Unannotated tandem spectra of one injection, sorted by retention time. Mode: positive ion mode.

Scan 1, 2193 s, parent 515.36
+++ above 50% of base peak | 285.255
+ below 15% | 213.102 / 211.108 / 227.150 / 170.975 / 157.067 / 173.049 / 185.069 / 144.942 / 187.082

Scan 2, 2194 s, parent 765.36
+++ above 50% of base peak | 565.356
++ 15-50% | 563.362 / 564.346 / 566.433
+ below 15% | 703.293 / 305.249 / 335.279 / 455.311 / 307.283

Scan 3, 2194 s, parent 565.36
+++ above 50% of base peak | 305.213 / 335.246 / 307.207
++ 15-50% | 306.172 / 317.294 / 171.103 / 261.228 / 173.106 / 241.155 / 185.127

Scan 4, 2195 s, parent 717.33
+++ above 50% of base peak | 516.369 / 515.379
++ 15-50% | 517.361
+ below 15% | 201.015 / 285.155 / 202.008 / 286.203 / 405.245 / 202.989 / 406.275

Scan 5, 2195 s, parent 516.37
+++ above 50% of base peak | 285.152
++ 15-50% | 286.209
+ below 15% | 211.068 / 213.152 / 171.042 / 287.255 / 173.120 / 185.119 / 227.168 / 143.012

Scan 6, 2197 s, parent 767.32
+++ above 50% of base peak | 567.450 / 566.382
++ 15-50% | 565.406
+ below 15% | 704.454 / 703.536 / 564.700 / 705.403 / 335.285 / 337.357 / 457.398

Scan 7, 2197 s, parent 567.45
+++ above 50% of base peak | 337.305 / 336.171 / 309.302 / 335.228 / 307.243 / 318.204 / 305.234 / 308.186
++ 15-50% | 213.100 / 173.115

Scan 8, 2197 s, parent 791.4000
+++ above 50% of base peak | 591.303
++ 15-50% | 728.386
+ below 15% | 333.267 / 592.446 / 729.406 / 727.328 / 726.463 / 589.421 / 241.178 / 305.203

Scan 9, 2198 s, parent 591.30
+++ above 50% of base peak | 333.197
++ 15-50% | 305.157
+ below 15% | 241.158 / 171.034 / 172.992 / 306.204 / 213.075 / 259.201 / 198.960 / 185.113

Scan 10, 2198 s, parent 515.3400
+++ above 50% of base peak | 285.237
++ 15-50% | 211.045
+ below 15% | 185.052 / 171.016 / 157.035 / 213.184 / 227.116 / 159.064 / 173.056 / 229.077

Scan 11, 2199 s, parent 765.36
+++ above 50% of base peak | 565.362
++ 15-50% | 563.370 / 564.408
+ below 15% | 566.454 / 703.393 / 305.198 / 335.317 / 455.336 / 306.227 / 307.281

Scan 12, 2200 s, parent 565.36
+++ above 50% of base peak | 305.152 / 335.288 / 306.162 / 307.213 / 317.199
++ 15-50% | 187.168 / 159.032 / 261.260 / 171.091 / 213.185

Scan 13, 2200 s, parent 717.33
+++ above 50% of base peak | 515.386 / 516.371
++ 15-50% | 517.469
+ below 15% | 201.053 / 285.229 / 405.227 / 202.001

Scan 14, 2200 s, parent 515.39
+++ above 50% of base peak | 285.163
++ 15-50% | 286.137 / 211.056 / 171.058
+ below 15% | 213.171 / 157.060 / 185.119 / 159.116 / 146.962 / 165.017

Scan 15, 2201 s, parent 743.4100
+++ above 50% of base peak | 543.414
++ 15-50% | 544.389
+ below 15% | 542.550 / 285.226 / 201.040 / 313.325 / 541.336 / 712.483 / 680.326 / 433.320

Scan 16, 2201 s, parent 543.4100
+++ above 50% of base peak | 285.140 / 313.206
+ below 15% | 171.145 / 213.053 / 239.188 / 227.091 / 187.170 / 173.012 / 283.180 / 311.307

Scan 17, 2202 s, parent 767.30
+++ above 50% of base peak | 566.397 / 567.378 / 565.423
+ below 15% | 704.355 / 564.594 / 335.232 / 705.584 / 455.257 / 306.320 / 309.162

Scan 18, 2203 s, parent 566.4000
+++ above 50% of base peak | 337.343 / 307.203 / 309.248 / 335.319 / 336.317 / 173.032 / 308.172 / 171.144 / 317.273
++ 15-50% | 319.254

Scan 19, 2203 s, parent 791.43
+++ above 50% of base peak | 591.368
++ 15-50% | 728.383 / 590.638 / 333.230
+ below 15% | 729.356 / 592.381 / 727.343 / 305.105 / 589.487 / 726.340

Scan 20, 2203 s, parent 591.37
+++ above 50% of base peak | 333.292
++ 15-50% | 241.165 / 305.105
+ below 15% | 306.071 / 171.109 / 243.095 / 199.212 / 315.318 / 213.205 / 173.098

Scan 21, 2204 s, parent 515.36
+++ above 50% of base peak | 285.175
+ below 15% | 211.139 / 171.129 / 185.092 / 213.187 / 157.041 / 287.239 / 187.130 / 199.107 / 146.946

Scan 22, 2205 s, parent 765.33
+++ above 50% of base peak | 565.347 / 563.350
++ 15-50% | 564.384 / 566.436
+ below 15% | 305.199 / 703.328 / 306.243 / 425.248 / 335.284 / 307.238

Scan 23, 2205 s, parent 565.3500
+++ above 50% of base peak | 305.239 / 306.147 / 335.274 / 307.278
++ 15-50% | 173.142 / 317.278 / 213.118 / 261.165 / 171.159 / 175.140

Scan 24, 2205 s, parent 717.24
+++ above 50% of base peak | 515.387 / 516.363
++ 15-50% | 517.437
+ below 15% | 200.948 / 285.197 / 405.255 / 425.270

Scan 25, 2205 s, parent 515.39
+++ above 50% of base peak | 285.173
++ 15-50% | 213.143 / 211.040 / 286.270
+ below 15% | 171.097 / 157.107 / 185.133 / 199.093 / 145.052 / 142.930

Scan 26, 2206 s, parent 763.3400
+++ above 50% of base peak | 563.372
++ 15-50% | 564.386
+ below 15% | 305.135 / 306.151 / 241.175 / 701.457 / 333.289 / 453.355 / 743.405

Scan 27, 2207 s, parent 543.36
+++ above 50% of base peak | 285.163 / 313.220
+ below 15% | 314.324 / 171.051 / 241.096 / 213.053 / 283.176 / 286.166 / 185.106 / 239.043

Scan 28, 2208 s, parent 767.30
+++ above 50% of base peak | 566.361 / 567.366
++ 15-50% | 565.255
+ below 15% | 704.415 / 703.621 / 307.235 / 337.351 / 305.177 / 336.401 / 705.564

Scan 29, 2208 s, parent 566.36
+++ above 50% of base peak | 335.212 / 307.325 / 336.260
++ 15-50% | 337.317 / 317.329 / 308.228 / 185.062 / 173.139 / 161.087 / 306.239

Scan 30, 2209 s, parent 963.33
+++ above 50% of base peak | 931.285 / 767.304 / 875.432 / 441.542 / 573.038
++ 15-50% | 329.001 / 681.209 / 485.010 / 743.401 / 683.268

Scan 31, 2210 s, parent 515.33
+++ above 50% of base peak | 285.229
++ 15-50% | 211.138
+ below 15% | 213.107 / 156.943 / 171.078 / 227.196 / 143.069 / 199.119 / 185.122 / 187.164

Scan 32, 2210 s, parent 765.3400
+++ above 50% of base peak | 565.360 / 563.382
++ 15-50% | 564.376
+ below 15% | 305.190 / 566.420 / 703.468 / 306.180 / 241.229 / 307.311 / 455.274

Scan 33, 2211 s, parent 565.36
+++ above 50% of base peak | 306.178 / 305.153
++ 15-50% | 335.153 / 307.274
+ below 15% | 317.261 / 173.116 / 213.158 / 241.097 / 171.004 / 161.056

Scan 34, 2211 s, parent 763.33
+++ above 50% of base peak | 563.328
++ 15-50% | 564.344 / 305.161
+ below 15% | 701.429 / 241.193 / 306.113 / 333.211 / 425.380 / 453.225

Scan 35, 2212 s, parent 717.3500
+++ above 50% of base peak | 516.401
++ 15-50% | 515.384 / 517.376
+ below 15% | 200.980 / 285.246 / 202.004 / 286.221 / 405.224

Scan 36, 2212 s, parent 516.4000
+++ above 50% of base peak | 285.133
++ 15-50% | 286.242 / 213.195
+ below 15% | 171.125 / 287.211 / 211.170 / 185.019 / 145.029 / 227.076 / 156.908

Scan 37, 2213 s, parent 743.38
+++ above 50% of base peak | 543.401
++ 15-50% | 544.428
+ below 15% | 542.644 / 285.138 / 541.555 / 201.011 / 712.453 / 313.308 / 680.402 / 433.250

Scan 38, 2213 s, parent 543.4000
+++ above 50% of base peak | 285.146 / 313.279
+ below 15% | 171.105 / 239.188 / 185.127 / 283.132 / 213.175 / 157.071 / 161.120 / 227.181

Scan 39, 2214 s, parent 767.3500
+++ above 50% of base peak | 566.383 / 567.440
++ 15-50% | 565.515
+ below 15% | 564.665 / 704.441 / 335.339 / 307.141 / 705.381 / 456.250 / 563.509

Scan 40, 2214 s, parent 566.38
+++ above 50% of base peak | 335.248 / 307.253
++ 15-50% | 337.300 / 336.256 / 317.327 / 305.240 / 173.127 / 308.140 / 181.132 / 306.240

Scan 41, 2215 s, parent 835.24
+++ above 50% of base peak | 635.426
++ 15-50% | 737.101 / 359.206 / 675.338
+ below 15% | 773.447 / 772.514 / 649.407 / 341.299 / 771.294 / 633.352

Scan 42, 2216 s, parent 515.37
+++ above 50% of base peak | 285.177
++ 15-50% | 213.088
+ below 15% | 211.134 / 171.079 / 185.078 / 157.078 / 287.152 / 159.016 / 173.103 / 187.030

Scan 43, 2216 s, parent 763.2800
+++ above 50% of base peak | 563.358
++ 15-50% | 305.199
+ below 15% | 564.347 / 701.549 / 306.200 / 241.211 / 561.247 / 333.274 / 453.229

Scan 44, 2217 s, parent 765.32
+++ above 50% of base peak | 563.395 / 565.391
++ 15-50% | 564.404
+ below 15% | 305.229 / 703.217 / 306.224 / 566.322 / 333.236 / 241.245 / 453.345

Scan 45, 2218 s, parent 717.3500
+++ above 50% of base peak | 516.361
++ 15-50% | 515.477 / 517.381
+ below 15% | 201.031 / 285.196 / 286.257 / 405.227 / 518.392 / 202.023 / 202.957

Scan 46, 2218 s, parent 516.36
+++ above 50% of base peak | 285.192
++ 15-50% | 286.189
+ below 15% | 211.055 / 213.079 / 157.053 / 227.138 / 171.022 / 185.114 / 287.212 / 145.049

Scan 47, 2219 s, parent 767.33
+++ above 50% of base peak | 566.391 / 567.385
++ 15-50% | 565.439
+ below 15% | 564.530 / 704.418 / 305.234 / 307.188 / 306.245 / 336.268 / 703.564

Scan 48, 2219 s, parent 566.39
+++ above 50% of base peak | 335.232 / 337.287 / 307.285
++ 15-50% | 336.288 / 309.290 / 308.160 / 173.079 / 159.118 / 181.068 / 305.172

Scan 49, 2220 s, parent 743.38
+++ above 50% of base peak | 543.400
+ below 15% | 544.457 / 542.580 / 285.254 / 541.401 / 201.052 / 712.417 / 313.177 / 680.398 / 433.227

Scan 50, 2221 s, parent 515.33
+++ above 50% of base peak | 285.183
+ below 15% | 157.106 / 211.124 / 171.196 / 213.084 / 227.174 / 158.999 / 144.982 / 231.064 / 269.192

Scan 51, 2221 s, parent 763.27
+++ above 50% of base peak | 563.357
++ 15-50% | 564.352 / 305.185
+ below 15% | 306.237 / 241.221 / 701.454 / 561.323 / 425.189 / 453.271

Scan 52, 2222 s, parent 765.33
+++ above 50% of base peak | 563.370 / 565.335 / 564.384
+ below 15% | 305.185 / 566.507 / 703.473 / 306.253 / 425.277 / 333.219 / 453.276

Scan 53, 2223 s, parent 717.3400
+++ above 50% of base peak | 516.366
++ 15-50% | 515.416 / 517.364
+ below 15% | 200.967 / 285.228 / 286.309 / 202.028 / 405.262 / 406.239 / 203.057

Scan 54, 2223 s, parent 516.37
+++ above 50% of base peak | 285.206
++ 15-50% | 286.174
+ below 15% | 213.163 / 211.111 / 170.944 / 157.053 / 287.246 / 185.110 / 199.125 / 159.205

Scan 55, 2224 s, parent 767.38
+++ above 50% of base peak | 566.390 / 567.374
++ 15-50% | 565.386
+ below 15% | 564.416 / 704.396 / 705.496 / 563.404 / 305.131 / 307.333 / 703.626

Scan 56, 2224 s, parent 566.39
+++ above 50% of base peak | 336.314 / 335.324 / 307.201 / 337.294 / 317.236 / 171.127 / 309.193
++ 15-50% | 213.165 / 318.331 / 157.010

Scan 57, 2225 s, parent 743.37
+++ above 50% of base peak | 543.417
+ below 15% | 542.567 / 541.356 / 285.259 / 544.499 / 200.939 / 313.174 / 712.466 / 680.379 / 433.284

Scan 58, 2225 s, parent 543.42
+++ above 50% of base peak | 285.164 / 313.267
+ below 15% | 213.134 / 171.104 / 161.064 / 185.113 / 239.192 / 311.199 / 181.185 / 231.108

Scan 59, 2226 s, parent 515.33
+++ above 50% of base peak | 285.280
++ 15-50% | 211.050
+ below 15% | 213.090 / 171.092 / 156.955 / 173.060 / 227.273 / 199.111 / 251.140 / 143.085

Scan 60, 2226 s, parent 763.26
+++ above 50% of base peak | 563.331
++ 15-50% | 564.347 / 305.195
+ below 15% | 306.257 / 561.359 / 333.244 / 701.429 / 425.192 / 241.153

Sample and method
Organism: Ostreococcus marinus
Instrument: LTQ XL
Preparation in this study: Total lipid extracts of phytoplankton cultures analysed by LC-MS on an LTQ XL in positive ion mode.
Study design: Total lipid extracts of five marine eukaryotic phytoplankton cultures were profiled by intact polar lipid mass spectrometry in positive mode. The design compares lipid profiles across different phytoplankton species, with one Pelagomonas culture grown without iron.
Extract: total lipid extract
Method: LTQ XL, positive mode
Project: Eukaryotic marine phytoplankton cultures total lipid extracts positive mode
Accession: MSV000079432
